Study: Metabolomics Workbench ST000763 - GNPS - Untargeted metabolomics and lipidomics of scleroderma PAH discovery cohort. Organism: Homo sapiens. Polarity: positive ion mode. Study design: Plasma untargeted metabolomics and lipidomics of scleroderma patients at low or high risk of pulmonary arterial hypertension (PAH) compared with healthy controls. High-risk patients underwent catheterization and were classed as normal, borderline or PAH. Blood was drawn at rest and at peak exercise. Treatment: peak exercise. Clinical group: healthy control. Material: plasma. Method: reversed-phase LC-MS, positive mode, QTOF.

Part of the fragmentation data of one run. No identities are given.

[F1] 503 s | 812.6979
# m/z (Th)|norm. int.
184.073|311
185.077|20
227.127|27
264.269|195
282.280|22
511.400|117
607.564|42
614.624|107
616.650|24
627.536|63
632.634|480
650.643|73
671.634|224
752.601|46
753.577|21
777.665|55
794.684|999

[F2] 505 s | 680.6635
# m/z (Th)|norm. int.
59.063|128
100.113|6
264.270|15
495.270|21
519.449|5
551.328|21
581.606|16
604.603|33
607.391|36
622.612|12
662.641|11
663.451|129
680.664|999

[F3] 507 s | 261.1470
# m/z (Th)|norm. int.
98.977|999
99.021|20
99.978|184
140.002|170
141.006|389
141.044|73
158.996|116
159.026|26
159.045|78
159.999|207
160.036|104
160.053|26
200.071|217
201.066|58
201.092|58
220.107|61

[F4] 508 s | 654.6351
# m/z (Th)|norm. int.
59.067|6
184.072|10
282.276|13
339.285|18
339.300|14
355.313|7
355.328|22
368.385|7
398.339|20
566.413|24
618.615|32
619.563|88
636.619|139
636.656|32
654.635|999

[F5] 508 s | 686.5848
# m/z (Th)|norm. int.
59.070|8
100.115|10
184.079|14
343.006|33
357.299|10
385.332|178
430.080|40
635.383|102
651.400|91
651.590|109
651.618|46
668.602|33
669.406|20
669.597|71
669.621|20
686.593|999

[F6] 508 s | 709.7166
# m/z (Th)|norm. int.
59.062|11
59.068|17
88.113|232
224.233|14
236.238|58
254.240|25
340.357|13
526.520|10
552.338|29
586.600|11
586.624|11
604.602|328
604.652|11
608.386|22
610.593|50
622.606|221
664.448|32
664.465|12
709.715|999

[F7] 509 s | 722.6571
# m/z (Th)|norm. int.
100.113|72
101.110|43
102.132|47
149.128|40
233.231|33
236.231|50
236.244|131
237.240|139
369.353|915
579.535|56
581.534|38
586.605|57
587.607|52
604.604|208
605.600|999
607.574|176
622.626|49
623.614|399
687.561|82
705.488|103
705.551|98
722.660|290

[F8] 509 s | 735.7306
# m/z (Th)|norm. int.
88.113|233
184.074|41
252.266|11
262.254|43
264.260|27
264.278|11
280.265|8
282.275|19
339.299|10
600.616|35
612.605|58
618.600|28
618.628|56
630.613|405
636.630|145
646.539|11
648.626|155
675.506|12
718.515|9
718.562|12
733.363|12
735.730|999

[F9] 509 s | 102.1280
# m/z (Th)|norm. int.
57.073|13
58.068|208
60.048|417
60.084|175
72.083|40
74.099|143
102.130|999

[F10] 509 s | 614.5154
# m/z (Th)|norm. int.
83.091|11
100.112|233
271.264|13
281.007|40
281.022|11
313.262|14
313.270|23
341.312|15
429.231|11
429.250|16
527.427|24
563.334|37
563.362|25
579.362|38
579.376|55
579.527|143
597.379|13
597.446|38
614.514|999

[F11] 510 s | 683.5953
# m/z (Th)|norm. int.
59.063|220
59.085|6
279.283|55
399.305|33
399.325|172
497.260|55
579.527|144
579.539|40
623.294|62
623.327|41
666.455|21
666.607|85
683.602|999

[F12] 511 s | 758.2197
# m/z (Th)|norm. int.
147.066|19
184.076|6
207.030|21
221.084|38
266.996|14
281.049|163
295.101|8
326.966|18
341.017|85
355.070|46
369.117|9
400.986|7
415.034|67
429.089|93
503.108|122
563.075|5
741.194|7
755.801|6
758.220|999
